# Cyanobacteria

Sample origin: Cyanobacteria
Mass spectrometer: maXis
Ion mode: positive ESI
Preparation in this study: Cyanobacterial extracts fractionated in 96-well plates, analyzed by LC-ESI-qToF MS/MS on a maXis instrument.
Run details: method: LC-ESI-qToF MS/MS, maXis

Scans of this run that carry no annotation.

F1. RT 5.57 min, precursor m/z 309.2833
(91.053 7)
(109.069 8)
(135.048 6)
(136.051 6)
(137.039 6)
(146.069 6)
(147.114 6)
(151.104 6)
(179.068 100)
(179.149 6)
(180.073 14)
(188.021 6)
(189.029 6)
(207.098 10)
(225.079 7)
(226.893 7)
(228.108 7)
(233.082 7)
(249.180 10)
(259.761 6)
(266.903 6)
(267.165 7)
(276.208 6)
(292.193 7)
(293.205 10)
(295.187 6)
(307.188 33)
(307.227 10)

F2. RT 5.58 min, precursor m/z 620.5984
(99.083 32)
(100.049 41)
(107.048 39)
(124.990 37)
(132.995 38)
(133.082 38)
(147.994 34)
(182.021 33)
(198.778 34)
(211.130 36)
(241.006 39)
(277.145 36)
(283.162 34)
(309.198 100)
(321.250 34)
(323.168 34)
(333.206 65)
(334.213 42)
(335.200 35)
(347.221 55)
(348.242 34)
(350.171 35)
(364.136 33)
(422.857 48)
(496.567 34)
(574.276 39)
(585.391 34)
(603.406 46)

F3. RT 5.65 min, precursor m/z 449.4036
(153.044 70)
(171.061 69)
(184.029 65)
(185.043 69)
(186.086 77)
(210.079 66)
(213.055 92)
(224.228 61)
(238.084 68)
(245.113 61)
(246.102 77)
(255.154 76)
(282.119 66)
(283.162 56)
(290.030 54)
(304.242 82)
(333.206 62)
(353.197 70)
(371.229 55)
(373.176 69)
(383.157 62)
(386.229 65)
(393.240 62)
(400.008 59)
(405.298 61)
(409.188 56)
(417.319 100)
(447.181 55)

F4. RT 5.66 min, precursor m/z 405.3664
(95.049 27)
(139.120 39)
(172.000 30)
(183.209 29)
(215.031 43)
(221.042 28)
(222.895 28)
(223.891 32)
(266.143 27)
(277.930 30)
(284.886 30)
(291.157 29)
(293.139 32)
(297.149 29)
(300.137 27)
(317.067 29)
(318.134 27)
(328.222 34)
(347.755 28)
(355.231 27)
(362.187 27)
(363.237 27)
(381.166 32)
(386.115 36)
(398.910 36)
(403.142 31)
(403.251 100)
(403.296 53)

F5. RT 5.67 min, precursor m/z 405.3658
(110.976 80)
(129.069 68)
(165.192 66)
(169.097 88)
(170.105 70)
(171.061 66)
(177.126 71)
(187.021 98)
(206.116 70)
(207.142 93)
(219.050 75)
(219.235 88)
(231.217 70)
(239.089 66)
(243.167 100)
(275.078 75)
(279.086 73)
(281.070 68)
(289.025 68)
(326.054 73)
(334.206 68)
(349.171 78)
(357.247 75)
(385.310 68)
(389.163 75)
(399.387 86)
(403.054 81)
(403.245 86)

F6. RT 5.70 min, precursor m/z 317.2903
(127.096 10)
(130.081 10)
(134.107 14)
(135.050 10)
(135.117 10)
(138.065 12)
(148.995 11)
(149.054 11)
(151.003 10)
(165.089 12)
(173.134 14)
(189.123 10)
(200.127 10)
(205.134 11)
(207.111 13)
(217.163 10)
(219.135 10)
(238.151 11)
(240.986 10)
(253.226 10)
(261.151 11)
(273.145 13)
(274.999 11)
(282.199 15)
(299.202 26)
(301.212 14)
(315.194 100)
(315.227 35)

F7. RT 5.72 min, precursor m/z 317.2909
(82.036 13)
(107.087 11)
(133.089 12)
(143.083 18)
(151.160 11)
(161.093 11)
(162.976 23)
(189.074 12)
(195.100 11)
(205.157 11)
(237.136 12)
(240.136 11)
(243.238 12)
(244.145 14)
(254.189 12)
(275.201 16)
(280.727 11)
(281.194 16)
(281.784 11)
(283.159 12)
(297.217 11)
(298.189 11)
(299.065 12)
(299.198 16)
(307.733 11)
(313.378 11)
(315.191 100)
(315.224 65)

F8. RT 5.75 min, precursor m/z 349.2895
(72.973 6)
(136.990 7)
(145.111 8)
(160.125 8)
(163.056 7)
(170.980 7)
(190.034 7)
(197.118 7)
(199.137 9)
(204.937 8)
(211.058 7)
(229.933 6)
(235.127 9)
(268.094 7)
(272.119 6)
(277.218 7)
(281.120 7)
(287.154 7)
(298.158 7)
(302.942 6)
(304.888 6)
(309.136 6)
(317.205 7)
(318.062 6)
(318.162 8)
(331.153 6)
(347.130 7)
(347.218 100)

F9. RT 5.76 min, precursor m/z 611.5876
(123.002 4)
(159.054 6)
(169.001 4)
(192.116 4)
(203.104 4)
(208.191 4)
(225.131 5)
(226.072 5)
(241.943 4)
(293.214 4)
(296.124 5)
(317.207 100)
(318.211 28)
(318.256 6)
(319.208 6)
(320.251 6)
(329.197 4)
(343.239 4)
(351.169 5)
(362.872 4)
(412.245 5)
(413.279 4)
(413.979 4)
(423.166 4)
(474.146 4)
(495.170 4)
(517.202 4)
(584.289 4)

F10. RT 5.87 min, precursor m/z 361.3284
(143.026 70)
(147.042 79)
(158.963 57)
(177.088 57)
(177.160 67)
(208.160 69)
(215.153 84)
(223.126 67)
(226.953 82)
(241.136 55)
(249.143 84)
(251.121 60)
(255.094 75)
(277.174 60)
(277.346 75)
(281.160 78)
(286.308 57)
(303.229 61)
(312.213 78)
(313.184 57)
(318.247 60)
(321.071 79)
(339.024 67)
(341.049 58)
(342.219 55)
(347.124 54)
(359.183 55)
(359.220 100)

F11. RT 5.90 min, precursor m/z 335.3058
(97.067 5)
(121.025 6)
(155.067 6)
(175.109 7)
(189.126 4)
(195.098 9)
(205.122 4)
(206.126 10)
(207.099 91)
(208.103 8)
(219.135 9)
(235.134 5)
(246.121 4)
(247.130 100)
(248.137 4)
(249.139 4)
(257.157 6)
(258.275 9)
(259.204 4)
(263.155 4)
(264.130 5)
(276.231 4)
(277.217 6)
(294.243 13)
(295.231 9)
(317.207 19)
(318.214 10)
(333.201 9)

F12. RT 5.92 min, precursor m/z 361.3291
(131.091 22)
(135.080 23)
(150.029 22)
(167.154 23)
(172.057 27)
(181.130 23)
(186.942 25)
(207.128 23)
(218.129 21)
(233.069 22)
(247.133 24)
(249.101 23)
(249.146 22)
(250.157 23)
(265.141 67)
(265.173 22)
(269.101 34)
(273.203 25)
(279.189 22)
(295.216 32)
(296.223 29)
(304.846 23)
(305.175 24)
(316.305 24)
(321.253 23)
(322.803 29)
(328.159 24)
(359.218 100)

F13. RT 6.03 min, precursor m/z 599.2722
(180.045 46)
(193.049 37)
(194.057 36)
(229.077 45)
(250.138 36)
(293.173 46)
(296.230 44)
(314.210 39)
(333.166 39)
(345.210 41)
(349.070 43)
(351.183 100)
(374.344 37)
(386.099 42)
(391.206 41)
(402.291 43)
(433.114 46)
(447.025 46)
(453.218 37)
(505.343 37)
(513.277 53)
(518.357 41)
(552.215 37)
(559.001 37)
(562.224 54)
(578.135 78)
(579.379 37)
(597.240 60)

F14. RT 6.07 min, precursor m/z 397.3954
(120.011 9)
(148.903 9)
(168.983 10)
(170.068 9)
(179.101 10)
(185.094 11)
(185.126 10)
(235.128 36)
(244.201 9)
(248.257 10)
(249.146 11)
(257.096 9)
(295.187 22)
(303.191 9)
(303.227 9)
(317.208 100)
(318.211 25)
(321.240 22)
(339.185 11)
(340.150 9)
(343.216 10)
(351.189 13)
(353.212 9)
(361.232 34)
(362.230 12)
(395.234 52)
(395.273 18)
(395.323 19)

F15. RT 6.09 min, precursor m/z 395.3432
(162.059 12)
(175.097 7)
(193.118 8)
(219.038 8)
(223.129 9)
(225.152 10)
(235.129 30)
(241.136 8)
(249.146 14)
(281.090 8)
(285.097 7)
(295.188 11)
(299.041 9)
(299.106 8)
(308.152 7)
(312.966 8)
(317.208 100)
(318.212 10)
(319.992 8)
(329.199 10)
(336.045 9)
(359.216 10)
(361.238 19)
(366.821 9)
(379.283 17)
(393.208 15)
(393.266 21)
(395.342 11)

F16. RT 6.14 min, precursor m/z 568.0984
(105.075 12)
(173.097 11)
(175.069 12)
(190.040 11)
(220.061 10)
(265.994 10)
(291.122 12)
(305.176 11)
(325.177 13)
(343.181 11)
(361.037 12)
(361.241 11)
(400.067 12)
(415.268 13)
(436.044 16)
(445.730 11)
(458.196 10)
(495.999 29)
(497.992 18)
(529.976 74)
(530.981 14)
(531.973 40)
(532.973 23)
(533.969 54)
(534.972 14)
(535.973 15)
(544.365 12)
(565.953 100)

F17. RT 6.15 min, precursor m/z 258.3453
(76.014 26)
(93.065 29)
(105.070 31)
(109.100 22)
(130.104 22)
(165.001 20)
(179.210 25)
(198.072 20)
(199.986 28)
(207.168 26)
(219.103 29)
(254.805 20)
(256.264 22)
(256.300 100)

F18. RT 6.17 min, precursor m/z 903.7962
(133.101 5)
(179.117 5)
(226.946 7)
(235.131 5)
(264.012 5)
(288.930 5)
(295.129 5)
(361.235 100)
(362.210 6)
(362.237 17)
(363.243 8)
(372.172 6)
(415.131 5)
(443.256 5)
(479.251 5)
(493.997 8)
(531.969 5)
(533.984 5)
(534.982 5)
(565.951 6)
(566.968 5)
(568.944 7)
(569.946 9)
(601.249 5)
(644.772 5)
(743.465 5)
(815.217 5)
(833.113 6)

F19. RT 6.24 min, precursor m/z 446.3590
(107.046 50)
(147.073 44)
(159.084 50)
(201.009 43)
(212.149 44)
(231.205 43)
(241.186 50)
(271.149 43)
(309.894 48)
(312.084 57)
(331.188 49)
(348.190 47)
(367.264 50)
(370.213 43)
(381.173 49)
(381.714 54)
(384.313 52)
(385.173 59)
(394.448 48)
(399.196 46)
(405.174 49)
(413.907 53)
(414.276 43)
(443.201 55)
(443.310 47)
(443.725 45)
(444.268 72)
(444.299 100)

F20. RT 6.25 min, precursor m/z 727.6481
(131.084 88)
(181.125 92)
(215.081 67)
(217.956 78)
(221.157 70)
(287.191 85)
(312.150 83)
(341.120 75)
(362.240 78)
(369.180 95)
(387.183 68)
(399.236 97)
(407.183 68)
(417.209 70)
(453.235 93)
(483.148 100)
(484.115 73)
(543.284 72)
(569.266 77)
(582.089 68)
(593.202 77)
(605.095 73)
(623.702 77)
(628.013 70)
(668.289 67)
(673.381 78)
(678.383 77)
(690.490 73)

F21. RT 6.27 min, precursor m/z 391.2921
(163.044 72)
(172.070 62)
(177.128 62)
(180.096 61)
(189.048 64)
(197.973 60)
(217.096 89)
(236.208 62)
(237.176 64)
(237.982 82)
(256.093 61)
(265.043 65)
(269.242 74)
(291.190 60)
(311.226 72)
(317.211 100)
(322.932 64)
(336.140 72)
(345.207 64)
(349.170 61)
(349.215 76)
(355.069 72)
(364.098 65)
(373.243 71)
(373.270 65)
(382.689 74)
(383.242 72)
(389.227 85)

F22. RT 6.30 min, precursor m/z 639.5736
(135.004 23)
(155.067 25)
(160.039 38)
(169.076 27)
(199.101 33)
(233.154 26)
(303.160 23)
(305.138 29)
(309.103 27)
(317.219 23)
(335.210 43)
(342.219 23)
(361.191 27)
(361.233 100)
(362.232 26)
(375.200 24)
(391.194 24)
(400.688 31)
(411.078 28)
(466.199 28)
(467.235 25)
(479.198 25)
(494.674 28)
(528.243 26)
(553.295 33)
(577.112 28)
(592.262 30)
(623.220 31)

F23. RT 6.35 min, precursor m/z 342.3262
(99.088 33)
(123.086 34)
(140.088 28)
(146.088 33)
(149.139 30)
(153.071 36)
(155.098 32)
(164.077 34)
(177.133 36)
(177.165 35)
(179.083 28)
(192.185 31)
(228.081 32)
(232.138 34)
(254.097 51)
(262.040 61)
(264.223 83)
(266.016 37)
(281.070 46)
(283.963 31)
(284.181 41)
(295.197 32)
(297.101 29)
(301.140 100)
(302.139 36)
(303.178 30)
(319.210 32)
(340.207 31)

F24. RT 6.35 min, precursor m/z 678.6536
(111.037 40)
(111.077 43)
(131.045 46)
(211.891 33)
(213.110 42)
(226.944 33)
(247.211 36)
(256.182 34)
(267.160 40)
(271.109 35)
(300.126 34)
(301.148 44)
(340.211 48)
(342.242 55)
(345.137 44)
(361.232 100)
(363.267 37)
(381.185 44)
(392.885 38)
(400.242 33)
(463.252 33)
(500.164 34)
(557.272 37)
(609.955 33)
(647.108 33)
(658.138 43)
(673.246 36)
(676.447 34)

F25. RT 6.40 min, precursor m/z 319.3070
(121.102 21)
(123.114 11)
(135.114 11)
(141.147 14)
(146.810 11)
(147.115 10)
(155.109 13)
(177.136 16)
(189.133 14)
(197.023 10)
(202.172 11)
(205.014 11)
(219.097 12)
(219.975 10)
(221.187 12)
(245.188 13)
(250.248 10)
(255.144 12)
(257.103 11)
(263.195 15)
(282.339 11)
(285.215 12)
(288.233 12)
(303.232 41)
(304.237 37)
(315.311 12)
(317.154 11)
(317.208 100)

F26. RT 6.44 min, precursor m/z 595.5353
(109.104 60)
(140.142 66)
(143.088 69)
(144.089 70)
(176.118 62)
(215.089 100)
(259.117 88)
(262.101 65)
(273.145 71)
(278.103 71)
(285.148 71)
(287.157 57)
(293.088 66)
(295.221 60)
(298.072 69)
(316.139 61)
(317.205 92)
(319.854 61)
(340.161 61)
(383.184 62)
(443.482 73)
(473.228 61)
(505.107 57)
(512.161 60)
(519.114 60)
(535.305 60)
(538.315 74)
(593.465 62)

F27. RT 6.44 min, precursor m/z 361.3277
(118.936 41)
(121.024 38)
(121.062 62)
(146.066 37)
(158.019 53)
(168.981 41)
(180.933 46)
(193.049 40)
(201.133 42)
(216.870 47)
(222.176 40)
(245.107 51)
(257.113 69)
(260.182 47)
(266.140 47)
(275.161 74)
(276.165 65)
(283.156 59)
(291.065 38)
(293.180 41)
(301.030 38)
(315.192 85)
(316.197 44)
(319.217 37)
(324.278 44)
(341.232 42)
(342.204 44)
(359.221 100)

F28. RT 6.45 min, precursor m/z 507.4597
(103.057 49)
(127.098 51)
(128.065 52)
(155.063 42)
(187.005 43)
(188.064 41)
(195.084 45)
(199.092 48)
(199.129 57)
(200.104 57)
(227.013 47)
(243.127 56)
(294.961 47)
(307.821 52)
(313.174 47)
(337.214 43)
(371.209 45)
(415.127 49)
(419.150 49)
(421.209 100)
(434.739 41)
(435.224 41)
(447.265 62)
(467.171 44)
(471.153 55)
(491.247 47)
(505.259 92)
(505.349 45)

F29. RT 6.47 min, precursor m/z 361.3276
(119.093 22)
(121.031 25)
(121.059 25)
(131.018 25)
(137.130 22)
(148.120 25)
(155.042 23)
(159.119 23)
(183.118 28)
(224.135 24)
(231.096 27)
(262.176 25)
(263.163 33)
(271.103 23)
(275.163 45)
(280.007 22)
(286.309 24)
(298.096 25)
(315.191 33)
(319.228 26)
(320.229 23)
(321.076 28)
(331.806 22)
(346.277 27)
(353.291 23)
(354.223 23)
(355.235 30)
(359.221 100)

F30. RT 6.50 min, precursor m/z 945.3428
(134.094 4)
(145.044 4)
(171.124 6)
(188.050 4)
(194.939 4)
(208.995 5)
(219.115 6)
(220.106 4)
(284.926 4)
(327.194 4)
(377.906 4)
(389.109 6)
(425.088 5)
(447.067 85)
(448.068 28)
(449.063 69)
(450.066 23)
(451.059 9)
(483.043 85)
(484.047 24)
(485.042 100)
(486.045 19)
(486.863 4)
(487.040 41)
(487.218 5)
(488.037 5)
(489.036 5)
(529.254 4)

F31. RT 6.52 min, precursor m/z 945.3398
(206.999 4)
(208.993 4)
(389.112 6)
(391.103 3)
(427.083 4)
(447.067 76)
(448.071 24)
(449.062 66)
(450.069 16)
(451.062 8)
(483.043 100)
(484.047 26)
(485.042 93)
(485.125 4)
(486.044 20)
(487.038 31)
(489.032 4)

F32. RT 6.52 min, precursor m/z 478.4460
(101.059 14)
(122.060 13)
(163.993 13)
(174.128 14)
(188.051 17)
(188.895 14)
(200.076 16)
(226.046 12)
(229.092 13)
(242.138 14)
(279.106 17)
(320.893 12)
(329.201 29)
(330.211 13)
(340.939 12)
(346.221 15)
(357.014 15)
(362.198 12)
(364.204 13)
(377.214 13)
(405.658 14)
(434.255 100)
(435.265 20)
(438.243 16)
(446.196 13)
(447.067 27)
(449.275 19)
(450.296 12)

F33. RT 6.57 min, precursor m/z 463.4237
(134.096 19)
(135.101 4)
(143.025 4)
(179.002 7)
(180.005 3)
(180.998 5)
(188.054 9)
(206.997 10)
(208.992 5)
(219.096 100)
(220.098 15)
(221.092 5)
(242.974 26)
(244.971 32)
(245.974 5)
(246.970 12)
(461.062 5)

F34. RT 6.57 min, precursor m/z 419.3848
(123.075 61)
(142.059 75)
(157.048 59)
(171.061 58)
(173.084 72)
(189.045 61)
(193.074 67)
(197.026 80)
(208.100 71)
(239.122 64)
(263.162 67)
(265.825 78)
(289.177 62)
(290.155 61)
(295.193 62)
(314.962 58)
(320.234 59)
(325.095 59)
(333.177 61)
(335.192 70)
(341.682 61)
(345.207 100)
(356.142 88)
(357.235 67)
(359.175 59)
(373.230 65)
(400.206 84)
(417.099 62)

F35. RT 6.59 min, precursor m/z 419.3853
(150.930 35)
(154.990 31)
(156.097 36)
(166.047 100)
(216.984 28)
(227.259 36)
(235.933 35)
(261.145 28)
(274.105 36)
(280.347 34)
(288.173 36)
(299.141 36)
(304.979 34)
(318.211 29)
(319.186 28)
(319.227 28)
(330.853 32)
(333.178 47)
(343.866 33)
(344.158 31)
(348.869 35)
(353.197 31)
(373.242 29)
(374.243 51)
(380.210 31)
(387.277 40)
(399.669 38)
(417.258 38)

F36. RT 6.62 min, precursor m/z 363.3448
(121.077 7)
(168.937 9)
(175.061 7)
(193.124 7)
(208.034 7)
(208.189 7)
(209.085 7)
(218.085 7)
(226.951 14)
(234.146 28)
(249.151 8)
(249.183 8)
(250.176 8)
(253.124 7)
(259.021 8)
(262.239 9)
(265.141 7)
(277.134 7)
(287.321 7)
(292.057 8)
(321.214 8)
(327.227 7)
(337.334 9)
(340.106 7)
(346.266 8)
(347.267 12)
(361.170 9)
(361.235 100)

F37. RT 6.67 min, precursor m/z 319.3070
(81.904 20)
(91.057 23)
(109.100 21)
(121.101 22)
(123.042 20)
(125.101 23)
(133.082 21)
(133.098 21)
(159.117 24)
(161.149 26)
(163.071 24)
(163.117 26)
(179.107 38)
(181.975 22)
(183.883 25)
(193.124 24)
(220.185 22)
(235.158 22)
(240.988 23)
(250.923 22)
(254.046 22)
(265.076 21)
(271.142 21)
(274.976 30)
(285.234 22)
(286.972 26)
(303.229 32)
(317.207 100)

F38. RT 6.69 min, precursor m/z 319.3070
(52.078 28)
(90.880 27)
(93.069 21)
(95.086 25)
(145.096 23)
(149.095 31)
(151.091 30)
(185.137 25)
(199.131 25)
(205.165 26)
(214.923 23)
(221.033 27)
(236.138 28)
(243.077 22)
(243.133 34)
(261.187 22)
(262.149 27)
(268.208 25)
(279.152 25)
(283.216 27)
(285.094 22)
(300.198 26)
(303.088 30)
(303.225 21)
(307.123 24)
(316.206 24)
(317.084 26)
(317.210 100)

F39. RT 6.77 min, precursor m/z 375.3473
(109.102 30)
(134.055 34)
(147.044 28)
(157.103 29)
(159.079 34)
(161.093 32)
(221.048 30)
(229.092 29)
(229.206 31)
(261.139 43)
(299.141 32)
(301.033 36)
(305.114 32)
(313.216 31)
(325.167 28)
(332.154 33)
(332.255 30)
(333.170 28)
(334.248 32)
(337.184 34)
(339.233 39)
(351.169 30)
(355.684 32)
(355.774 41)
(373.113 28)
(373.160 41)
(373.197 100)
(373.233 66)

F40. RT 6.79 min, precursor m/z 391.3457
(95.048 20)
(109.064 22)
(178.893 22)
(185.096 20)
(194.154 23)
(195.106 27)
(202.105 32)
(235.143 21)
(263.159 20)
(271.168 21)
(274.128 22)
(279.169 21)
(301.683 31)
(302.156 24)
(313.214 20)
(327.175 23)
(340.080 26)
(351.050 21)
(352.166 20)
(353.092 27)
(360.409 23)
(360.919 23)
(364.193 23)
(368.660 22)
(373.095 24)
(376.198 21)
(389.175 100)
(389.257 29)

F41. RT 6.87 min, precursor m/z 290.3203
(96.089 48)
(146.122 56)
(149.131 60)
(151.145 47)
(160.133 42)
(161.098 37)
(201.175 52)
(204.155 57)
(214.917 43)
(234.865 38)
(235.127 45)
(250.195 45)
(257.231 44)
(269.141 48)
(288.233 100)
(288.288 43)
(288.314 77)

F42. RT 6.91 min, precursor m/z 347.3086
(108.092 5)
(120.987 5)
(125.021 5)
(135.045 5)
(180.117 7)
(182.107 5)
(194.942 5)
(208.142 5)
(209.118 12)
(219.135 9)
(221.114 42)
(222.115 6)
(223.130 7)
(236.154 5)
(238.118 5)
(255.221 6)
(260.174 100)
(261.147 9)
(261.182 7)
(265.147 5)
(270.288 5)
(270.315 25)
(292.164 18)
(293.167 6)
(306.244 5)
(307.109 5)
(321.899 5)
(345.200 6)

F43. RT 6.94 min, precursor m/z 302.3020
(102.088 66)
(109.101 100)
(135.078 79)
(193.202 73)
(218.932 77)
(227.058 71)
(241.161 68)
(261.023 84)
(261.911 66)
(264.963 79)
(283.219 77)
(283.283 75)
(300.199 66)
(300.321 79)

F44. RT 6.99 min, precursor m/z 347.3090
(121.024 6)
(210.215 6)
(219.130 9)
(220.105 7)
(220.143 82)
(221.116 38)
(221.147 7)
(223.124 8)
(235.132 13)
(249.146 10)
(256.759 6)
(260.174 19)
(261.147 100)
(262.145 26)
(269.134 7)
(270.315 9)
(275.196 7)
(285.141 6)
(289.178 7)
(290.176 6)
(301.110 6)
(301.178 70)
(302.179 7)
(306.241 6)
(329.207 10)
(330.213 7)
(345.201 18)
(345.236 8)

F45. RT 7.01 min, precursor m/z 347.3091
(109.100 5)
(111.077 5)
(133.062 10)
(134.064 8)
(149.097 6)
(159.119 5)
(161.012 5)
(219.140 10)
(220.142 16)
(221.116 21)
(223.117 6)
(223.953 6)
(229.115 7)
(236.126 6)
(249.192 6)
(260.171 10)
(261.146 100)
(262.145 10)
(263.154 8)
(270.059 7)
(288.203 6)
(289.219 8)
(290.220 6)
(301.179 14)
(306.250 6)
(329.209 9)
(345.238 11)
(345.285 6)

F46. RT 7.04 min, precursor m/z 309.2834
(95.089 40)
(109.064 40)
(115.060 43)
(125.095 75)
(133.110 37)
(135.117 36)
(151.108 40)
(155.114 61)
(160.034 37)
(173.134 36)
(182.039 49)
(182.061 43)
(195.173 38)
(196.094 37)
(219.170 40)
(221.148 56)
(231.974 36)
(233.048 38)
(238.127 48)
(241.031 43)
(243.003 47)
(254.062 41)
(269.137 42)
(272.067 40)
(275.198 100)
(289.191 38)
(292.271 39)
(293.251 62)

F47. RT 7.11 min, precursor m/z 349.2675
(119.088 37)
(158.964 28)
(165.868 32)
(188.895 26)
(191.182 30)
(215.101 44)
(220.138 28)
(221.114 48)
(222.230 27)
(241.946 28)
(249.148 33)
(250.224 31)
(251.118 25)
(253.114 33)
(261.147 58)
(265.193 27)
(273.217 26)
(275.894 26)
(286.962 27)
(287.984 27)
(298.165 32)
(305.142 27)
(306.236 31)
(310.143 28)
(311.125 28)
(329.206 27)
(337.663 30)
(347.220 100)

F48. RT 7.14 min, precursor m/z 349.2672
(111.041 67)
(139.035 62)
(153.168 60)
(167.039 65)
(187.111 53)
(193.088 80)
(201.093 54)
(215.165 58)
(221.115 77)
(222.149 54)
(225.113 72)
(231.018 62)
(240.972 63)
(246.936 54)
(260.175 54)
(261.145 78)
(273.204 57)
(290.213 57)
(296.039 70)
(300.154 64)
(308.100 54)
(310.925 59)
(312.189 60)
(313.219 57)
(329.241 62)
(345.240 59)
(347.213 100)
(347.248 54)

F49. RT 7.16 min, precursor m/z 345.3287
(127.112 30)
(157.108 38)
(180.994 38)
(196.119 44)
(197.157 29)
(221.113 28)
(225.080 33)
(229.192 30)
(240.227 25)
(245.011 46)
(249.148 42)
(259.203 41)
(260.173 38)
(261.141 75)
(266.208 34)
(273.181 32)
(277.058 33)
(281.240 32)
(289.224 35)
(299.207 32)
(299.265 33)
(305.246 40)
(306.245 47)
(316.291 28)
(329.216 30)
(331.161 28)
(343.151 28)
(343.221 100)

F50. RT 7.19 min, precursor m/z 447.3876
(107.048 48)
(162.014 57)
(216.024 53)
(221.116 64)
(226.953 100)
(243.937 53)
(246.170 51)
(258.874 52)
(262.917 49)
(281.080 59)
(291.119 58)
(294.309 52)
(309.068 63)
(325.928 51)
(343.221 59)
(349.174 48)
(349.989 61)
(351.919 70)
(355.212 57)
(359.183 57)
(360.224 53)
(366.654 66)
(370.303 58)
(394.910 52)
(412.241 58)
(419.185 59)
(425.188 48)
(440.796 53)

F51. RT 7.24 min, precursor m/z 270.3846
(72.095 33)
(88.124 23)
(110.108 27)
(125.132 56)
(128.962 23)
(133.039 33)
(133.078 30)
(134.937 28)
(154.966 30)
(173.100 24)
(183.005 24)
(184.203 71)
(188.971 25)
(189.927 32)
(190.141 23)
(192.102 27)
(194.135 27)
(195.067 25)
(207.111 25)
(219.206 24)
(223.208 28)
(231.126 24)
(233.151 23)
(241.142 24)
(249.104 26)
(251.206 27)
(254.176 27)
(268.264 100)
